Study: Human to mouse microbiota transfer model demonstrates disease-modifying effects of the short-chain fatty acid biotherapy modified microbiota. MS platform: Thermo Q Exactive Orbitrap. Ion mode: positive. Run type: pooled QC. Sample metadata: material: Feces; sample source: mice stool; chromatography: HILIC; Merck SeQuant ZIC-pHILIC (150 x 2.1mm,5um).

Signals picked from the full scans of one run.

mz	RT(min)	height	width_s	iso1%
139.123	20.04	1.1e6	31	-
207.113	20.06	2.1e6	27	-
407.230	20.06	1.1e6	20	-
147.113	20.07	3.2e6	24	-
206.139	20.07	1.9e6	25	-
138.112	20.07	1.8e6	16	-
267.135	20.07	1.6e6	27	-
370.234	20.09	2.5e6	22	-
256.166	20.09	2.3e6	29	-
358.180	20.09	1.1e6	23	-
435.260	20.10	1.1e6	25	-
246.134	20.12	1.3e6	27	-
373.234	20.13	5.0e6	477	-
274.213	20.13	4.2e6	17	16
348.192	20.13	2.8e6	29	25
179.093	20.15	2.5e6	19	-
362.201	20.20	1.7e6	22	-
537.245	20.21	1.9e6	15	34
227.150	20.21	1.2e6	19	-
291.155	20.21	1.2e6	30	-
282.182	20.23	5.8e6	26	-
197.129	20.23	5.2e6	33	-
465.272	20.23	4.6e6	13	26
449.240	20.23	2.8e6	21	29
137.108	20.23	1.8e6	35	-
215.655	20.23	1.7e6	14	-
338.208	20.23	1.6e6	43	-
381.250	20.23	1.0e6	19	-
380.182	20.24	5.0e6	20	20
393.170	20.24	3.8e6	24	24
303.167	20.24	2.0e6	12	-
374.204	20.24	1.1e6	25	-
264.171	20.28	2.7e6	27	-
392.218	20.28	1.6e6	18	-
337.175	20.28	1.3e6	27	-
263.161	20.28	1.3e6	24	-
283.185	20.28	1.0e6	23	-
336.192	20.29	2.3e6	29	-
367.187	20.29	1.7e6	14	-
398.193	20.31	5.7e6	15	18
149.108	20.31	1.5e6	53	-
341.263	20.32	4.4e6	207	-
151.606	20.32	4.0e6	6	-
331.148	20.34	1.7e6	40	-
286.177	20.34	1.3e6	24	-
224.176	20.34	1.1e6	20	-
248.635	20.34	1.1e6	15	-
355.234	20.34	1.0e6	18	-
280.166	20.35	2.7e6	21	-
155.118	20.35	1.7e6	15	-
295.166	20.35	1.7e6	31	-
306.182	20.35	1.5e6	32	-
387.250	20.35	1.4e6	118	-
299.143	20.35	1.4e6	20	-
343.206	20.35	1.3e6	29	-
418.220	20.35	1.3e6	18	-
419.229	20.35	1.0e6	14	-
425.214	20.37	1.2e6	57	-
228.134	20.39	1.9e6	28	-
326.171	20.39	1.6e6	13	-
179.118	20.40	2.4e6	49	-
322.177	20.40	1.9e6	45	-
412.209	20.40	1.4e6	26	-
187.145	20.40	1.1e6	11	-
285.160	20.40	1.0e6	31	-
292.152	20.42	4.2e6	19	32
445.241	20.42	3.0e6	12	-
373.174	20.42	1.9e6	35	-
199.181	20.42	1.2e6	12	-
394.198	20.43	1.6e6	22	-
128.623	20.43	1.6e6	15	-
344.190	20.43	1.4e6	16	-
254.159	20.45	3.4e6	17	-
391.234	20.45	3.3e6	20	-
244.179	20.45	3.2e6	11	-
338.222	20.45	1.7e6	11	-
351.251	20.45	1.3e6	10	-
312.192	20.46	3.9e6	23	23
151.577	20.46	3.7e6	11	18
243.170	20.46	3.6e6	15	-
200.189	20.46	1.4e6	15	-
395.202	20.46	1.2e6	29	-
163.108	20.48	1.8e6	18	-
201.124	20.48	1.6e6	30	-
305.150	20.48	1.6e6	30	-
153.130	20.49	3.1e6	12	-
340.188	20.49	2.7e6	25	-
245.186	20.49	1.8e6	15	-
242.150	20.49	1.7e6	18	-
276.171	20.49	1.7e6	17	-
179.129	20.49	1.5e6	15	-
322.679	20.49	1.4e6	5	-
340.140	20.49	1.1e6	25	-
316.199	20.49	1.0e6	12	-
151.678	20.51	2.2e6	11	-
301.176	20.51	1.4e6	26	-
356.182	20.53	3.1e6	25	-
384.212	20.53	2.9e6	33	-
421.245	20.53	1.7e6	12	-
402.235	20.53	1.5e6	20	-
